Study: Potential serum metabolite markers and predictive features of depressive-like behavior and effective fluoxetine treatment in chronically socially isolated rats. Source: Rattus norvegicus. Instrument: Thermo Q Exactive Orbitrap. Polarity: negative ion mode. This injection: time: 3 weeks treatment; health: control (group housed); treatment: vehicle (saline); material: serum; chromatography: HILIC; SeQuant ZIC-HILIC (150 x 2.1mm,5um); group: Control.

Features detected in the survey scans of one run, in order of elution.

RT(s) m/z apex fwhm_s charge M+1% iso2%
1378 216.894 7.3e4 46 - - -
1378 191.930 3.6e4 33 - - -
1378 176.926 1.8e4 40 - - -
1378 205.940 1.8e4 20 - - -
1378 122.896 1.6e4 40 - - -
1378 243.913 1.5e4 30 - - -
1378 210.868 1.5e4 50 - - -
1378 182.897 1.5e4 63 - - -
1378 124.887 1.5e4 23 - - -
1378 103.921 1.5e4 36 - - -
1378 186.955 1.4e4 40 - - -
1378 237.904 1.4e4 40 - - -
1378 254.806 1.3e4 40 - - -
1378 174.866 1.3e4 36 - - -
1378 470.854 1.2e4 26 - - -
1378 268.952 1.0e4 66 - - -
1378 338.858 1.0e4 53 - - -
1378 142.965 9.3e3 46 - - -
1378 322.871 9.2e3 69 - - -
1378 212.902 8.6e3 50 - - -
1378 168.877 8.5e3 86 - - -
1381 178.921 3.4e5 40 - - -
1381 134.866 3.2e5 580 - - -
1381 102.950 2.2e5 40 - - -
1381 126.882 1.5e5 56 - - -
1381 188.934 1.3e5 33 - - -
1381 86.000 1.3e5 40 - - -
1381 170.872 1.2e5 43 - - -
1381 214.898 1.2e5 46 - - -
1381 122.026 1.1e5 932 - - -
1381 144.960 1.1e5 46 - - -
1381 180.918 1.0e5 36 - - -
1381 128.879 9.2e4 43 - - -
1381 172.869 7.7e4 40 - - -
1381 336.859 6.8e4 23 - - -
1381 197.890 6.8e4 26 - - -
1381 144.944 5.9e4 33 - - -
1381 123.948 5.4e4 33 - - -
1381 241.917 5.1e4 30 - - -
1381 204.945 5.0e4 40 - - -
1381 232.976 3.7e4 142 - - -
1381 214.881 3.6e4 30 - - -
1381 199.888 3.0e4 20 - - -
1381 136.911 2.7e4 30 - - -
1381 207.919 2.6e4 30 - - -
1381 143.866 2.6e4 69 - - -
1381 160.955 2.3e4 40 - - -
1381 240.911 2.3e4 33 - - -
1381 141.914 2.2e4 30 - - -
1381 206.973 2.0e4 241 - - -
1381 193.878 1.8e4 40 - - -
1381 125.874 1.7e4 59 - - -
1381 147.940 1.6e4 56 - - -
1381 129.961 1.6e4 23 - - -
1381 130.876 1.5e4 40 - - -
1381 218.892 1.5e4 33 - - -
1381 320.886 1.4e4 39 - - -
1381 216.877 1.4e4 36 - - -
1381 153.901 1.4e4 36 - - -
1381 169.088 1.3e4 112 - - -
1381 324.851 1.3e4 30 - - -
1381 212.882 1.2e4 33 - - -
1381 278.981 1.2e4 60 - - -
1381 224.909 1.2e4 30 - - -
1381 334.863 1.1e4 23 - - -
1381 181.931 1.0e4 43 - - -
1381 127.871 1.0e4 26 - - -
1381 141.057 9.9e3 79 - - -
1381 376.813 9.9e3 26 - - -
1381 149.888 9.5e3 33 - - -
1381 138.908 9.4e3 23 - - -
1381 207.932 9.1e3 66 - - -
1381 87.926 8.5e3 23 - - -
1381 268.935 8.1e3 20 - - -
1385 61.988 5.1e5 13 - - -
1385 188.950 1.8e5 66 - - -
1385 89.034 4.7e4 26 - - -
1385 180.901 4.6e4 43 - - -
1385 334.879 4.3e4 26 - - -
1385 258.916 4.3e4 46 - - -
1385 234.955 3.1e4 43 - - -
1385 256.937 2.7e4 33 - - -
1385 324.924 2.3e4 86 - - -
1385 386.841 1.8e4 23 - - -
1385 326.903 1.6e4 33 - - -
1385 300.963 1.5e4 79 - - -
1385 430.867 1.4e4 20 - - -
1385 332.900 1.3e4 33 - - -
1385 400.887 1.2e4 30 - - -
1385 340.835 1.2e4 23 - - -
1385 201.927 1.1e4 33 - - -
1385 224.927 1.1e4 53 - - -
1385 116.966 9.8e3 36 - - -
1385 404.846 9.2e3 23 - - -
1385 252.809 9.2e3 26 - - -
1385 239.901 8.3e3 33 - - -
1385 251.945 8.2e3 17 - - -
1388 402.867 1.7e4 43 - - -
1391 100.954 1.3e4 56 - - -
1398 72.993 3.0e4 40 - - -
1398 89.012 2.5e4 40 - - -
1398 129.040 9.4e3 250 - - -
1401 126.937 4.3e5 30 - - -
1401 75.009 3.5e5 46 - - -
1401 120.903 8.0e4 79 - - -
1401 164.892 1.5e4 218 - - -
1401 248.887 8.1e3 56 - - -
1405 122.900 1.5e4 66 - - -
1405 129.032 1.5e4 125 - - -
1408 89.048 3.9e4 30 - - -
1408 116.045 8.4e3 66 - - -
1411 128.934 2.7e5 40 - - -
1411 89.014 3.6e4 33 - - -
1411 172.099 9.4e3 86 - - -
1418 89.016 4.6e4 23 - - -
1421 61.988 4.8e5 40 - - -
1421 233.155 8.6e3 138 - - -
1425 146.940 4.0e5 178 - - -
1425 116.908 2.5e5 83 - - -
1425 118.905 2.3e5 13 - - -
1425 89.035 4.7e4 36 - - -
1425 159.980 9.2e3 43 - - -
1428 91.029 2.2e5 46 - - -
1428 155.875 1.8e5 656 - - -
1428 86.000 1.3e5 46 - - -
1428 71.014 9.0e4 135 - - -
1428 178.978 1.5e4 257 - - -
1428 304.025 1.1e4 76 - - -
1428 119.026 8.5e3 106 - - -
1431 126.937 4.4e5 66 - - -
1431 75.009 3.4e5 49 - - -
1431 89.002 5.8e4 79 - - -
1431 203.937 2.6e4 270 - - -
1431 89.008 1.8e4 60 - - -
1434 116.909 2.6e5 62 - - -
1434 91.029 2.4e5 10 - - -
1434 118.905 2.3e5 43 - - -
1438 89.034 4.2e4 26 - - -
1438 94.005 1.2e4 86 - - -
1441 89.047 6.9e4 53 - - -
1441 72.993 2.6e4 66 - - -
1441 89.007 1.5e4 86 - - -
1441 77.016 1.2e4 26 - - -
1448 102.029 1.1e4 89 - - -
1451 222.892 7.5e4 33 - - -
1451 202.919 1.9e4 36 - - -
1451 222.873 1.0e4 26 - - -
1451 94.040 9.7e3 168 - - -
1451 184.859 8.6e3 46 - - -
1454 174.830 1.3e5 43 - - -
1454 188.912 5.7e4 33 - - -
1454 193.840 5.7e4 33 - - -
1454 195.856 5.0e4 36 - - -
1454 198.923 4.7e4 36 - - -
1454 180.863 4.6e4 30 - - -
1454 136.873 4.3e4 36 - - -
1454 191.843 3.7e4 39 - - -
1454 178.866 3.7e4 33 - - -
1454 134.876 3.6e4 36 - - -
1454 200.920 3.1e4 30 - - -
1454 199.850 2.7e4 33 - - -
1454 190.911 2.5e4 30 - - -
1454 195.838 1.9e4 36 - - -
1454 182.860 1.7e4 26 - - -
1454 158.930 1.7e4 26 - - -
1454 89.043 1.6e4 20 - - -
1454 138.872 9.7e3 26 - - -
1454 122.034 9.3e3 340 - - -
1454 192.908 9.2e3 30 - - -
1457 168.837 4.5e5 43 - - -
1457 128.934 2.5e5 16 - - -
1457 186.915 8.8e4 30 - - -
1457 224.889 7.4e4 36 1 9 57
1457 197.853 6.1e4 36 - - -
1457 176.827 4.9e4 39 - - -
1457 154.934 3.2e4 36 - - -
1457 156.931 2.1e4 33 - - -
1457 228.884 1.8e4 26 - - -
1457 138.870 1.7e4 33 - - -
1457 110.944 1.7e4 30 - - -
1457 201.849 1.4e4 36 - - -
1457 197.836 1.3e4 26 - - -
1457 384.935 1.1e4 62 - - -
1457 181.073 1.0e4 145 - - -
1457 262.799 9.2e3 30 - - -
1457 163.041 8.0e3 43 - - -
1461 71.014 7.1e4 102 - - -
1461 89.003 6.7e4 59 - - -
1461 175.829 1.2e4 33 - - -
1461 140.869 1.2e4 30 - - -
1461 112.941 9.2e3 23 - - -
1464 77.015 1.2e4 26 - - -
1467 160.843 4.6e5 26 - - -
1467 89.048 5.0e4 16 - - -
1471 112.005 9.6e3 59 - - -
1474 120.903 7.8e4 66 - - -
1474 162.021 8.4e3 56 - - -
1477 86.000 1.5e5 23 - - -
1480 118.905 2.2e5 36 - - -
1480 218.892 9.3e3 82 - - -
